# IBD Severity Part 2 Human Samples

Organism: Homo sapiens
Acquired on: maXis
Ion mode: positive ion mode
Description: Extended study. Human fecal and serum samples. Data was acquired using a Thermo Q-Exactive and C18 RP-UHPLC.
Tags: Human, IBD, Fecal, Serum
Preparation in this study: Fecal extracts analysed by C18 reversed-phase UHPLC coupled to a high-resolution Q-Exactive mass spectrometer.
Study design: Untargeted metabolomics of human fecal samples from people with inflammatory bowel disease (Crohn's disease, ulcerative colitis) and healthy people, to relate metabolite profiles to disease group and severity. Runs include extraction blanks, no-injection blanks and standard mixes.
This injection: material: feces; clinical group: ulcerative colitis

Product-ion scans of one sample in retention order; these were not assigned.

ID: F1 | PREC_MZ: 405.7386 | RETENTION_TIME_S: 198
m/z | int
----- | -----
322.9740 | 0.08
296.1688 | 0.11
243.1373 | 0.08
231.1161 | 0.11
215.1399 | 0.36
205.0692 | 0.07
197.1259 | 0.08
185.0943 | 0.08
173.1281 | 0.12
171.1138 | 0.09
167.0794 | 0.14
166.0842 | 0.43
157.0964 | 0.07
143.1169 | 0.41
141.1030 | 0.09
129.1003 | 0.08
121.0843 | 0.14
120.0807 | 1.00
118.0864 | 0.07
102.0542 | 0.19
86.0965 | 0.27
70.0647 | 0.23
//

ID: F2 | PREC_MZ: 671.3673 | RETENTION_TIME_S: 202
m/z | int
----- | -----
631.3296 | 0.05
504.2215 | 0.05
455.2162 | 0.08
444.2478 | 0.13
443.2462 | 0.79
426.2153 | 0.07
411.1342 | 0.05
327.1768 | 0.15
326.1726 | 0.40
298.1797 | 0.05
229.1559 | 0.06
229.1166 | 0.12
228.1040 | 0.12
227.1025 | 1.00
217.1535 | 0.14
202.1284 | 0.05
201.1191 | 0.20
199.1086 | 0.28
136.0760 | 0.07
129.1027 | 0.19
102.0545 | 0.05
70.0659 | 0.25
//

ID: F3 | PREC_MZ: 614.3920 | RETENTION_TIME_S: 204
m/z | int
----- | -----
483.2888 | 0.42
387.2269 | 0.44
384.2254 | 1.00
369.2082 | 0.33
313.1887 | 0.84
270.1436 | 0.23
237.1195 | 0.38
229.1581 | 0.38
200.1035 | 0.35
189.0897 | 0.35
185.1277 | 0.57
159.0894 | 0.23
155.0835 | 0.27
136.0756 | 0.22
129.1060 | 0.24
121.0830 | 0.22
120.0804 | 0.21
110.0703 | 0.22
101.0699 | 0.61
86.0956 | 0.21
84.0434 | 0.41
70.0656 | 0.32
//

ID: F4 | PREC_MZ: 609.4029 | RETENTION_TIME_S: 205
m/z | int
----- | -----
429.1970 | 0.36
383.2256 | 0.38
338.1478 | 0.29
298.1248 | 0.42
277.1566 | 0.32
251.1578 | 0.34
218.1468 | 0.28
213.0869 | 0.33
201.1233 | 0.47
197.1308 | 0.33
187.1046 | 0.34
177.1082 | 0.31
173.0914 | 0.35
169.1339 | 0.42
155.0786 | 0.32
136.0727 | 0.34
133.0859 | 0.29
130.0877 | 0.40
120.0820 | 0.49
115.0885 | 0.39
89.0575 | 0.38
86.0968 | 1.00
//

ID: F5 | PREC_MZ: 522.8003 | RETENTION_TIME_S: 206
m/z | int
----- | -----
379.2091 | 0.12
351.2162 | 0.22
327.1642 | 0.19
322.1898 | 0.17
260.0878 | 0.14
237.1226 | 0.34
221.1283 | 0.13
203.0656 | 0.92
202.1279 | 0.12
201.1226 | 0.16
175.0712 | 0.91
171.1131 | 0.15
157.0603 | 1.00
141.1016 | 0.14
131.0824 | 0.17
129.1013 | 0.39
121.0839 | 0.17
120.0807 | 0.76
115.0495 | 0.44
110.0716 | 0.43
86.0967 | 0.15
84.0794 | 0.26
//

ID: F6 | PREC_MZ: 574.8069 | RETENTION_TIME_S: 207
m/z | int
----- | -----
565.8032 | 0.13
503.7775 | 0.19
503.2776 | 0.73
502.7763 | 1.00
498.2657 | 0.14
478.2630 | 0.18
435.7289 | 0.14
421.7214 | 0.24
421.2408 | 0.11
420.7371 | 0.11
420.2308 | 0.22
406.7295 | 0.16
406.2337 | 0.51
397.7278 | 0.12
363.6909 | 0.22
279.1682 | 0.32
224.1043 | 0.17
185.0906 | 0.17
166.0861 | 0.84
120.0807 | 0.29
86.0966 | 0.28
70.0637 | 0.19
//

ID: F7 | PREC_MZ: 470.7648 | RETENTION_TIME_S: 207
m/z | int
----- | -----
447.2605 | 0.09
446.2608 | 0.19
349.2035 | 0.06
335.1265 | 0.05
318.1179 | 0.21
317.1128 | 1.00
299.1011 | 0.13
261.1538 | 0.12
248.1647 | 0.06
243.1349 | 0.11
234.1662 | 0.11
233.1663 | 0.25
230.1530 | 0.06
197.1115 | 0.05
183.1125 | 0.05
173.1290 | 0.06
132.0798 | 0.06
129.1022 | 0.19
120.0810 | 0.33
86.0946 | 0.21
84.0443 | 0.05
72.0809 | 0.05
//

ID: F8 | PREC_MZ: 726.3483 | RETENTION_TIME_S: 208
m/z | int
----- | -----
726.3393 | 1.00
724.3768 | 0.04
723.3189 | 0.06
700.3850 | 0.04
674.7010 | 0.04
652.7235 | 0.05
643.9947 | 0.07
622.0106 | 0.04
604.7717 | 0.04
604.3010 | 0.04
481.3095 | 0.04
470.2250 | 0.05
361.1626 | 0.05
244.1268 | 0.08
240.1321 | 0.09
238.1306 | 0.04
129.1008 | 0.22
86.0973 | 0.05
//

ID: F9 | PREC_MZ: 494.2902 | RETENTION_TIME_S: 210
m/z | int
----- | -----
472.2660 | 0.14
471.2731 | 0.15
408.2401 | 0.18
372.1997 | 0.26
286.1752 | 0.25
285.1944 | 0.14
272.1786 | 0.32
237.1192 | 0.21
232.1295 | 0.14
195.1109 | 0.12
186.1233 | 0.30
173.0929 | 1.00
159.0897 | 0.29
146.0981 | 0.14
145.0961 | 0.62
141.1011 | 0.23
136.0747 | 0.28
129.1038 | 0.17
120.0792 | 0.14
110.0708 | 0.25
101.0711 | 0.21
86.0957 | 0.48
//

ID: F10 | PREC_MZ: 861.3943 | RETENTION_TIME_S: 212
m/z | int
----- | -----
861.3839 | 1.00
858.6198 | 0.02
858.4699 | 0.03
852.2579 | 0.02
849.8213 | 0.02
847.2630 | 0.02
838.2247 | 0.03
824.2114 | 0.02
819.0366 | 0.02
778.8325 | 0.03
585.2766 | 0.02
//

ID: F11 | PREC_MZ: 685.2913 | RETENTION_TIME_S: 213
m/z | int
----- | -----
596.3301 | 0.10
520.1989 | 0.07
485.3124 | 0.07
449.1693 | 0.11
379.1409 | 0.08
378.1263 | 0.32
325.1581 | 0.08
316.1247 | 0.08
231.0619 | 0.17
229.1527 | 0.07
191.1202 | 0.15
159.0927 | 0.54
136.0761 | 0.41
130.0646 | 0.25
121.0823 | 0.13
120.0804 | 1.00
115.0869 | 0.10
112.0905 | 0.09
91.0534 | 0.07
86.0958 | 0.23
84.0454 | 0.09
70.0661 | 0.18
//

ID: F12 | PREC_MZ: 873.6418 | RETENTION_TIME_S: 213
m/z | int
----- | -----
873.6381 | 0.07
872.1366 | 1.00
871.8863 | 0.43
871.5363 | 0.01
871.4741 | 0.02
871.3720 | 0.02
871.1223 | 0.02
870.8822 | 0.04
870.6123 | 0.01
870.4476 | 0.01
870.3419 | 0.01
869.8487 | 0.01
869.4707 | 0.01
868.2913 | 0.01
865.3958 | 0.01
863.4803 | 0.01
861.3606 | 0.02
856.0964 | 0.01
843.3770 | 0.01
832.2017 | 0.01
644.0011 | 0.02
215.1355 | 0.01
//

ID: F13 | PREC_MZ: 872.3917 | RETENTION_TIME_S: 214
m/z | int
----- | -----
872.3845 | 1.00
870.5969 | 0.02
870.4963 | 0.01
870.1171 | 0.01
869.6226 | 0.02
869.1380 | 0.01
869.0987 | 0.01
868.8820 | 0.01
868.1255 | 0.01
867.6265 | 0.01
854.3282 | 0.01
851.5781 | 0.01
843.6398 | 0.01
843.3727 | 0.01
842.9955 | 0.01
834.2291 | 0.01
770.6198 | 0.01
708.3884 | 0.01
671.3619 | 0.01
644.0166 | 0.01
495.5247 | 0.01
143.0725 | 0.01
//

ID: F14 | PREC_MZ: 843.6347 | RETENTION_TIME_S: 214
m/z | int
----- | -----
843.6287 | 1.00
839.8738 | 0.05
644.0346 | 0.04
608.2521 | 0.05
398.4529 | 0.04
344.1588 | 0.05
267.1282 | 0.05
//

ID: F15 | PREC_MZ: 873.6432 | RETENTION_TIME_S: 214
m/z | int
----- | -----
873.6345 | 0.09
872.1356 | 1.00
871.9974 | 0.02
871.8804 | 0.52
871.6246 | 0.02
871.4557 | 0.01
871.3762 | 0.01
871.1242 | 0.04
870.6326 | 0.03
870.5814 | 0.02
870.4763 | 0.02
869.8848 | 0.02
843.6431 | 0.02
838.9654 | 0.02
837.3094 | 0.01
644.0085 | 0.02
574.6617 | 0.01
//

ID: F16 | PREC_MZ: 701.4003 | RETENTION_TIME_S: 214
m/z | int
----- | -----
701.3936 | 0.43
644.0098 | 0.17
622.0239 | 0.08
485.2957 | 0.09
309.1414 | 0.09
243.1546 | 0.09
197.1022 | 0.10
181.0983 | 0.10
170.0642 | 0.10
159.0919 | 0.80
156.0857 | 0.09
147.0422 | 0.09
136.0758 | 0.64
132.0805 | 0.12
130.0656 | 0.52
120.0810 | 1.00
115.0848 | 0.16
112.0860 | 0.08
103.0526 | 0.11
101.0702 | 0.10
86.0960 | 0.18
70.0653 | 0.26
//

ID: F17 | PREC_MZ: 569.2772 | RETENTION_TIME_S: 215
m/z | int
----- | -----
567.7721 | 0.10
563.2668 | 0.08
540.7466 | 0.09
530.2430 | 0.09
476.7172 | 0.09
467.7172 | 0.09
342.2032 | 0.11
339.1693 | 0.12
266.1173 | 0.11
265.1176 | 0.34
238.1263 | 0.11
237.1241 | 1.00
235.1201 | 0.17
229.1518 | 0.12
229.1118 | 0.12
136.0747 | 0.09
129.1012 | 0.08
120.0793 | 0.09
118.0861 | 0.10
110.0701 | 0.21
84.0439 | 0.12
72.0797 | 0.12
//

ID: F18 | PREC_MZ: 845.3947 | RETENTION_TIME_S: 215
m/z | int
----- | -----
845.3860 | 0.12
843.8778 | 1.00
843.6286 | 0.95
843.4774 | 0.04
843.3801 | 0.73
843.1218 | 0.41
837.3805 | 0.05
836.8864 | 0.07
836.3755 | 0.04
816.3663 | 0.04
763.3464 | 0.11
762.8506 | 0.08
713.3323 | 0.05
655.3481 | 0.04
609.2544 | 0.12
608.2548 | 0.19
509.1901 | 0.13
491.1754 | 0.10
346.1242 | 0.05
267.1347 | 0.23
223.0919 | 0.04
136.0732 | 0.04
//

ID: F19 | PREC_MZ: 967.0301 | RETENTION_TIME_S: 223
m/z | int
----- | -----
963.4725 | 0.41
909.4988 | 0.28
859.4515 | 0.37
713.3552 | 0.62
712.3574 | 0.69
641.4072 | 0.29
622.0268 | 0.39
431.1769 | 1.00
413.1866 | 0.28
215.1406 | 0.62
204.0862 | 0.41
//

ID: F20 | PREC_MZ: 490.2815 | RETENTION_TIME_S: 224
m/z | int
----- | -----
488.2827 | 0.10
460.2900 | 0.13
434.2423 | 0.09
423.1732 | 0.13
338.6995 | 0.15
332.1963 | 0.10
287.1719 | 0.09
258.1437 | 0.10
233.1643 | 0.13
215.1397 | 0.12
205.1170 | 0.70
201.1213 | 0.10
174.1362 | 0.12
173.1289 | 1.00
159.1123 | 0.21
136.0737 | 0.08
129.1006 | 0.32
120.0824 | 0.08
118.0876 | 0.30
86.0957 | 0.40
84.0808 | 0.26
72.0800 | 0.17
//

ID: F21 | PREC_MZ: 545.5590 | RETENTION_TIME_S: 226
m/z | int
----- | -----
517.3159 | 0.20
516.3149 | 0.68
471.2680 | 0.23
451.2653 | 0.32
400.2257 | 0.16
372.2020 | 0.19
351.7022 | 0.13
350.2211 | 0.34
343.6889 | 0.23
343.1888 | 0.39
237.1361 | 0.68
220.1067 | 0.22
186.1252 | 0.16
170.0628 | 0.14
166.0604 | 0.18
159.0914 | 1.00
130.0669 | 0.14
129.1015 | 0.57
118.0838 | 0.14
110.0693 | 0.15
86.0966 | 0.50
84.0788 | 0.14
//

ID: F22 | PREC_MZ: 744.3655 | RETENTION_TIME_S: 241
m/z | int
----- | -----
644.0081 | 0.10
627.7676 | 0.05
615.3330 | 0.09
501.2547 | 0.07
442.2023 | 0.12
441.2484 | 0.06
410.2349 | 0.06
318.1110 | 0.06
317.1156 | 0.18
304.1763 | 0.19
303.1698 | 1.00
300.1752 | 0.09
297.1521 | 0.10
272.1736 | 0.11
245.1834 | 0.12
200.1409 | 0.06
181.1048 | 0.10
180.1016 | 0.73
124.0748 | 0.06
86.0964 | 0.09
84.0802 | 0.07
//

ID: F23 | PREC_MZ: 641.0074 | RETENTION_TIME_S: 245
m/z | int
----- | -----
639.3036 | 0.73
602.0188 | 1.00
584.3024 | 0.33
573.3854 | 0.38
450.9108 | 0.33
338.8886 | 0.38
229.1534 | 0.58
//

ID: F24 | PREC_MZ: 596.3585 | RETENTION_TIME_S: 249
m/z | int
----- | -----
596.3519 | 0.21
594.3321 | 0.02
593.3290 | 0.07
472.2715 | 0.05
471.2692 | 0.25
470.2658 | 1.00
469.2547 | 0.04
468.2469 | 0.05
467.2423 | 0.01
347.1854 | 0.02
346.1830 | 0.12
345.1801 | 0.59
344.1711 | 0.26
343.1650 | 0.12
180.1041 | 0.02
166.0866 | 0.03
126.0912 | 0.02
//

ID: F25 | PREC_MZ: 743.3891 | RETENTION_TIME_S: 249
m/z | int
----- | -----
743.3794 | 1.00
740.4095 | 0.05
725.3710 | 0.14
706.2936 | 0.05
679.3671 | 0.06
644.0121 | 0.27
613.2897 | 0.11
612.2878 | 0.17
596.3102 | 0.05
584.2888 | 0.05
465.2170 | 0.27
442.1969 | 0.08
317.1144 | 0.09
304.1764 | 0.10
303.1718 | 0.45
215.1389 | 0.44
205.0662 | 0.06
//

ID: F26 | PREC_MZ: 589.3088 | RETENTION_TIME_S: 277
m/z | int
----- | -----
467.2439 | 0.05
466.2318 | 0.44
466.1734 | 0.06
465.2232 | 0.49
464.2174 | 1.00
462.1978 | 0.05
447.2076 | 0.08
422.2393 | 0.06
421.2352 | 0.26
413.2355 | 0.06
407.2306 | 0.09
406.2141 | 0.23
405.2064 | 0.09
393.2179 | 0.08
392.1989 | 0.13
348.2103 | 0.26
346.1934 | 0.12
343.1667 | 0.15
299.1404 | 0.21
298.9324 | 0.06
183.1551 | 0.05
86.0956 | 0.07
//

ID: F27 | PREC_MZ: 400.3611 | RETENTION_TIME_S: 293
m/z | int
----- | -----
400.3577 | 1.00
398.3396 | 0.19
278.9416 | 0.03
250.9741 | 0.03
188.9176 | 0.03
98.0959 | 0.03
//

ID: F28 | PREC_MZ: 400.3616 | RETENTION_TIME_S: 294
m/z | int
----- | -----
400.3573 | 1.00
398.3416 | 0.11
233.1057 | 0.04
188.9143 | 0.03
58.9611 | 0.03
//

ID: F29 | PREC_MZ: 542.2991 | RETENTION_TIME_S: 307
m/z | int
----- | -----
490.2960 | 0.13
480.9518 | 0.06
447.0146 | 0.05
418.8422 | 0.05
381.1825 | 0.07
358.8737 | 0.05
337.2541 | 0.19
319.2415 | 0.06
290.1315 | 0.06
241.1907 | 0.05
229.1585 | 0.06
227.1741 | 0.11
218.0872 | 0.06
185.1317 | 0.06
173.1324 | 0.06
163.1177 | 0.19
162.1128 | 1.00
135.0829 | 0.08
103.0386 | 0.11
80.9473 | 0.06
//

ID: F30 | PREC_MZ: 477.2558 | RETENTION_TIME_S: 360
m/z | int
----- | -----
468.2686 | 0.10
467.2697 | 0.38
450.2556 | 0.24
449.2575 | 0.95
449.1951 | 0.06
438.2788 | 0.06
437.2626 | 0.07
433.2561 | 0.09
432.2514 | 0.33
431.2469 | 1.00
422.2351 | 0.06
419.2471 | 0.11
417.2274 | 0.07
415.2844 | 0.13
414.2379 | 0.09
413.2368 | 0.63
396.2249 | 0.09
395.2267 | 0.42
218.0638 | 0.06
147.1192 | 0.06
107.0847 | 0.07
82.9444 | 0.09
//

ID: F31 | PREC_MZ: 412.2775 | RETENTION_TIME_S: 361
m/z | int
----- | -----
359.2945 | 0.05
358.2835 | 0.18
357.2776 | 1.00
355.2703 | 0.08
327.3434 | 0.05
263.2097 | 0.06
261.1835 | 0.05
249.1929 | 0.05
247.1676 | 0.05
238.2578 | 0.07
218.1985 | 0.04
209.1493 | 0.04
203.1812 | 0.06
201.1597 | 0.05
189.1266 | 0.04
175.1177 | 0.05
161.1348 | 0.06
149.1345 | 0.04
147.1179 | 0.08
//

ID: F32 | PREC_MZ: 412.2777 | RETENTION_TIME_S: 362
m/z | int
----- | -----
410.3427 | 0.07
358.2841 | 0.22
357.2779 | 1.00
355.2573 | 0.08
264.2010 | 0.07
257.1940 | 0.08
256.2686 | 0.13
247.1697 | 0.16
237.1808 | 0.07
221.1582 | 0.19
163.1465 | 0.11
149.1308 | 0.08
135.1192 | 0.06
//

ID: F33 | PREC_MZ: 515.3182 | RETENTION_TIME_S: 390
m/z | int
----- | -----
515.3160 | 0.09
486.2761 | 0.03
485.7743 | 0.03
478.3310 | 0.05
478.2610 | 0.02
460.2505 | 0.10
459.2478 | 1.00
313.2767 | 0.05
146.9831 | 0.03
105.1084 | 0.02
104.1068 | 0.56
86.0958 | 0.04
//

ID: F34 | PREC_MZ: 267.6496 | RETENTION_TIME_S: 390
m/z | int
----- | -----
236.9860 | 0.07
228.9794 | 0.17
216.9793 | 0.17
210.9682 | 0.26
208.0111 | 0.10
198.9691 | 0.26
192.9572 | 0.19
184.0735 | 1.00
180.9575 | 0.34
172.9503 | 0.07
166.0636 | 0.09
162.9466 | 0.29
154.9410 | 0.21
149.0103 | 0.08
136.9320 | 0.25
135.9233 | 0.13
131.0020 | 0.25
124.9976 | 0.18
118.9208 | 0.23
112.9909 | 0.68
104.1074 | 0.86
86.0964 | 0.21
//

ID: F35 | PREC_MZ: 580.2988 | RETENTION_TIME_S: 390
m/z | int
----- | -----
580.2906 | 0.17
534.2911 | 0.16
518.3167 | 0.10
496.2735 | 0.07
482.7367 | 0.07
479.2679 | 0.10
478.3231 | 0.06
478.2576 | 0.15
467.2065 | 0.10
460.2489 | 0.11
459.2529 | 0.15
449.1987 | 0.14
437.1997 | 0.17
286.1581 | 0.06
216.9775 | 0.07
198.9689 | 0.13
192.9578 | 0.06
184.0701 | 0.09
180.9590 | 0.14
158.0399 | 0.06
155.0104 | 0.10
104.1063 | 1.00
//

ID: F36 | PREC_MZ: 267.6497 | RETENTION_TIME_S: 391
m/z | int
----- | -----
236.9872 | 0.07
228.9805 | 0.13
226.0118 | 0.07
216.9756 | 0.12
210.9685 | 0.20
198.9712 | 0.17
190.9663 | 0.11
184.0729 | 1.00
180.9568 | 0.21
154.9426 | 0.10
152.0383 | 0.11
149.0155 | 0.13
148.0370 | 0.09
136.9323 | 0.16
131.0025 | 0.22
125.0001 | 0.28
118.9197 | 0.10
112.9905 | 0.51
104.1067 | 0.71
97.9902 | 0.09
86.0963 | 0.11
56.9652 | 0.07
//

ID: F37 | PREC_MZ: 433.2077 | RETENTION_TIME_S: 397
m/z | int
----- | -----
416.1940 | 0.07
415.1912 | 0.10
395.1908 | 0.06
321.3896 | 0.04
284.2922 | 0.12
266.2843 | 1.00
251.2368 | 0.05
194.9791 | 0.07
190.9651 | 0.10
172.9536 | 0.10
154.9422 | 0.18
136.9321 | 0.33
118.9214 | 0.12
98.9826 | 0.08
95.0863 | 0.05
84.0793 | 0.08
83.0855 | 0.04
//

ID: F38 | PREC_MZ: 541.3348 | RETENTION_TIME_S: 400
m/z | int
----- | -----
511.7919 | 0.05
505.3461 | 0.04
505.2854 | 0.01
504.3441 | 0.02
504.2713 | 0.01
486.2682 | 0.15
485.2646 | 1.00
475.2165 | 0.02
442.2403 | 0.01
441.2388 | 0.02
339.2877 | 0.06
146.9808 | 0.02
105.1084 | 0.04
104.1069 | 0.52
97.9910 | 0.01
86.0967 | 0.05
//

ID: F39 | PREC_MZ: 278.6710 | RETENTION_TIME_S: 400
m/z | int
----- | -----
258.0414 | 0.07
246.9862 | 0.10
228.9805 | 0.16
216.9823 | 0.20
210.9695 | 0.34
198.9711 | 0.16
192.9556 | 0.17
184.0735 | 1.00
180.9577 | 0.26
172.9538 | 0.15
163.0175 | 0.09
162.9449 | 0.48
154.9417 | 0.38
149.0146 | 0.10
136.9300 | 0.32
131.0004 | 0.14
124.9980 | 0.26
118.9206 | 0.22
112.9904 | 0.53
104.1071 | 0.68
86.0963 | 0.23
56.9639 | 0.08
//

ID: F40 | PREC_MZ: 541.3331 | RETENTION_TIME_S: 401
m/z | int
----- | -----
541.3253 | 0.07
511.7925 | 0.03
505.3432 | 0.03
504.3495 | 0.03
486.2692 | 0.13
485.2630 | 1.00
441.2286 | 0.02
372.6879 | 0.02
339.2953 | 0.03
237.1119 | 0.02
146.9849 | 0.03
105.1107 | 0.04
104.1068 | 0.54
86.0948 | 0.04
//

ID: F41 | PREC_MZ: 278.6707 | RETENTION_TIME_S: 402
m/z | int
----- | -----
240.0266 | 0.11
228.9752 | 0.09
224.1053 | 0.08
216.9786 | 0.07
212.9460 | 0.13
210.9630 | 0.12
198.9686 | 0.14
192.9566 | 0.23
184.0729 | 1.00
180.9574 | 0.37
172.9501 | 0.17
162.9465 | 0.65
154.9414 | 0.32
136.9323 | 0.16
131.0020 | 0.40
124.9980 | 0.25
118.9211 | 0.27
113.9964 | 0.11
112.9905 | 0.54
104.1071 | 0.62
86.0958 | 0.59
83.0869 | 0.11
//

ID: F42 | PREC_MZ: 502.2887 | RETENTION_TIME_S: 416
m/z | int
----- | -----
475.2870 | 0.04
474.2803 | 0.04
461.2626 | 0.07
453.2752 | 0.09
452.2741 | 0.40
451.2755 | 0.99
435.2669 | 0.05
434.2677 | 0.34
433.2622 | 1.00
417.2548 | 0.04
416.2576 | 0.16
415.2526 | 0.77
398.2407 | 0.16
397.2431 | 0.26
341.3043 | 0.13
166.0625 | 0.05
120.9655 | 0.06
85.0666 | 0.04
//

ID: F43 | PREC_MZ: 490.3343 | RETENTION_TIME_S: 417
m/z | int
----- | -----
490.3366 | 0.06
452.2706 | 0.08
451.2684 | 0.22
433.2609 | 0.22
421.2592 | 0.07
415.2494 | 0.14
397.2512 | 0.10
337.3326 | 0.14
336.3254 | 0.39
319.3205 | 0.25
318.3149 | 1.00
235.2244 | 0.05
208.2029 | 0.06
155.0095 | 0.05
142.0240 | 0.07
123.1144 | 0.06
119.0834 | 0.06
98.9853 | 0.06
96.0829 | 0.06
95.0884 | 0.06
84.0810 | 0.06
81.0710 | 0.06
//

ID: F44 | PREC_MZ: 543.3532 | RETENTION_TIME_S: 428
m/z | int
----- | -----
488.2836 | 0.21
487.2802 | 1.00
461.2784 | 0.03
210.9338 | 0.03
104.1067 | 0.52
80.9489 | 0.03
//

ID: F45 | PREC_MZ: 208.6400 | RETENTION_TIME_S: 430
m/z | int
----- | -----
203.0597 | 0.18
195.0674 | 0.13
189.0443 | 0.14
185.0477 | 0.16
181.0516 | 0.14
171.0314 | 0.11
167.0380 | 0.22
150.0666 | 0.30
148.0856 | 0.11
137.0292 | 0.11
128.9846 | 0.20
110.9757 | 0.25
97.9687 | 0.12
95.0850 | 0.25
91.0544 | 0.11
84.9588 | 1.00
83.0616 | 0.16
81.0690 | 0.12
71.9514 | 0.21
69.0690 | 0.14
67.0541 | 0.12
56.9650 | 0.39
//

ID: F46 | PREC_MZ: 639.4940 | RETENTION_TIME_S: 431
m/z | int
----- | -----
571.0447 | 0.06
376.2458 | 0.24
375.2444 | 0.33
358.2329 | 0.25
357.2308 | 1.00
340.2230 | 0.15
339.2221 | 0.84
321.2099 | 0.10
223.0120 | 0.05
//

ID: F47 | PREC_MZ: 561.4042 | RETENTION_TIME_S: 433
m/z | int
----- | -----
561.3987 | 1.00
501.1712 | 0.04
461.1845 | 0.04
321.2178 | 0.03
305.1341 | 0.03
//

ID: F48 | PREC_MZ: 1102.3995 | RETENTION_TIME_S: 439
m/z | int
----- | -----
645.0100 | 0.11
644.0125 | 1.00
483.3568 | 0.04
481.3655 | 0.21
//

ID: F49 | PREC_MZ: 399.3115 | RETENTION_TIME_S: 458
m/z | int
----- | -----
399.3078 | 1.00
342.1830 | 0.05
341.1773 | 0.07
312.2951 | 0.06
311.2941 | 0.13
115.9640 | 0.04
//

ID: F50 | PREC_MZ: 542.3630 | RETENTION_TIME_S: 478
m/z | int
----- | -----
500.3140 | 0.33
499.3243 | 1.00
498.2859 | 0.34
349.2135 | 0.48
311.2981 | 0.37
256.2624 | 0.35
194.9993 | 0.37
//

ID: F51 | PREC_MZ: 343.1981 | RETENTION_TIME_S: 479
m/z | int
----- | -----
343.1935 | 1.00
229.0725 | 0.09
211.0598 | 0.07
205.0557 | 0.07
201.0424 | 0.06
193.0485 | 0.06
183.0314 | 0.06
175.0524 | 0.09
171.0302 | 0.08
169.0162 | 0.06
167.0341 | 0.10
165.0270 | 0.14
145.1031 | 0.07
141.0213 | 0.07
137.0270 | 0.10
128.9848 | 0.08
120.9874 | 0.07
115.0075 | 0.09
111.9836 | 0.10
110.9759 | 0.11
105.0004 | 0.18
71.9517 | 0.09
//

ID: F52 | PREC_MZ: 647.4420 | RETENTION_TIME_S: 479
m/z | int
----- | -----
384.2263 | 0.01
363.2105 | 0.02
362.2092 | 0.10
361.2036 | 0.39
345.2057 | 0.02
344.1960 | 0.26
343.1945 | 1.00
//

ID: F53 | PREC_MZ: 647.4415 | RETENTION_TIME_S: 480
m/z | int
----- | -----
362.2088 | 0.08
361.2050 | 0.40
349.2148 | 0.02
347.1924 | 0.01
346.2026 | 0.01
345.1998 | 0.02
344.1974 | 0.24
343.1947 | 1.00
343.1359 | 0.01
//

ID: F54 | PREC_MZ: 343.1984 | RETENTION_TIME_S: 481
m/z | int
----- | -----
235.1377 | 0.63
215.1257 | 0.44
211.0679 | 0.55
207.1096 | 0.41
205.0542 | 0.58
193.0926 | 0.63
193.0549 | 0.96
186.0215 | 0.46
171.0325 | 0.46
166.0289 | 0.56
153.0257 | 0.43
151.0412 | 0.89
149.0081 | 0.57
146.9959 | 0.74
139.0065 | 0.44
137.0285 | 1.00
124.9851 | 0.47
123.0095 | 0.43
105.0005 | 0.78
97.9679 | 0.51
71.9501 | 0.94
//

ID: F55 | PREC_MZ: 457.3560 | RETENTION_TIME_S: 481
m/z | int
----- | -----
366.3098 | 0.58
365.3094 | 1.00
361.1971 | 0.66
109.1003 | 0.58
//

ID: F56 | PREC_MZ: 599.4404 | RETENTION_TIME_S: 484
m/z | int
----- | -----
481.2713 | 0.03
356.2222 | 0.03
355.2609 | 0.03
355.2157 | 0.16
349.2090 | 0.02
339.2144 | 0.03
338.2084 | 0.23
337.2043 | 1.00
325.2177 | 0.02
321.2050 | 0.03
320.2002 | 0.11
319.1939 | 0.44
251.1229 | 0.03
181.0853 | 0.02
//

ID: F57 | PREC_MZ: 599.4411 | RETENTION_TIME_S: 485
m/z | int
----- | -----
425.2391 | 0.05
355.2198 | 0.11
340.1983 | 0.05
338.2073 | 0.21
337.2062 | 1.00
320.1968 | 0.05
319.1929 | 0.16
//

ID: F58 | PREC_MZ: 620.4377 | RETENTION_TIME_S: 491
m/z | int
----- | -----
559.0193 | 0.05
558.0180 | 0.28
541.0052 | 0.09
540.0057 | 1.00
519.9973 | 0.03
478.9777 | 0.03
477.9878 | 0.33
475.9941 | 0.23
457.9777 | 0.04
456.9912 | 0.03
455.9850 | 0.15
416.9604 | 0.03
415.9724 | 0.09
413.9771 | 0.15
395.9663 | 0.03
393.9690 | 0.18
353.9552 | 0.03
351.9562 | 0.04
331.9533 | 0.12
290.9269 | 0.05
289.9406 | 0.03
269.9353 | 0.05
//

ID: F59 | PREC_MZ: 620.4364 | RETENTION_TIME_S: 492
m/z | int
----- | -----
559.0233 | 0.04
558.0162 | 0.32
542.0053 | 0.03
541.0059 | 0.10
540.0056 | 1.00
478.9971 | 0.08
477.9903 | 0.35
475.9952 | 0.18
457.9879 | 0.04
455.9894 | 0.16
416.9570 | 0.04
415.9704 | 0.10
413.9740 | 0.07
395.9702 | 0.03
393.9726 | 0.16
353.9537 | 0.05
352.9576 | 0.03
351.9594 | 0.11
331.9547 | 0.06
291.9440 | 0.05
289.9442 | 0.03
269.9392 | 0.04
//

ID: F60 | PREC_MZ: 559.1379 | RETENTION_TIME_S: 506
m/z | int
----- | -----
559.1296 | 1.00
358.0656 | 0.02
357.0647 | 0.02
307.1478 | 0.02
301.2124 | 0.03
301.0582 | 0.02
287.0074 | 0.03
268.9927 | 0.02
227.0369 | 0.02
132.9856 | 0.02
91.0561 | 0.02
73.0469 | 0.02
//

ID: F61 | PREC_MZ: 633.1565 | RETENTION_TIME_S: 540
m/z | int
----- | -----
633.1492 | 1.00
446.7354 | 0.03
373.1014 | 0.03
361.0228 | 0.06
357.0730 | 0.08
356.0701 | 0.04
355.0587 | 0.03
266.9983 | 0.04
225.0644 | 0.03
224.0683 | 0.03
223.0618 | 0.05
80.9469 | 0.07
73.0463 | 0.04
//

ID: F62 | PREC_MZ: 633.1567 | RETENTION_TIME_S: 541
m/z | int
----- | -----
633.1492 | 1.00
373.0970 | 0.02
372.1043 | 0.01
371.0995 | 0.01
360.0288 | 0.01
357.0670 | 0.04
356.0751 | 0.01
355.0721 | 0.03
343.0208 | 0.01
303.0201 | 0.01
301.0606 | 0.01
299.0673 | 0.01
287.0038 | 0.01
285.0085 | 0.01
283.0522 | 0.01
281.0573 | 0.01
225.0649 | 0.01
224.0655 | 0.01
223.0638 | 0.02
149.0455 | 0.01
80.9459 | 0.01
73.0467 | 0.02
//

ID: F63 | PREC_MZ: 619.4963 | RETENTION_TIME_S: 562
m/z | int
----- | -----
619.4971 | 0.05
558.0143 | 0.41
541.0171 | 0.12
540.0062 | 1.00
478.9847 | 0.03
477.9901 | 0.36
475.9947 | 0.19
457.9810 | 0.04
455.9879 | 0.12
415.9719 | 0.14
413.9770 | 0.14
395.9697 | 0.05
393.9745 | 0.14
373.9598 | 0.05
353.9543 | 0.05
352.9471 | 0.04
351.9637 | 0.04
331.9546 | 0.08
291.9401 | 0.06
289.9440 | 0.09
270.9826 | 0.04
125.9946 | 0.04
//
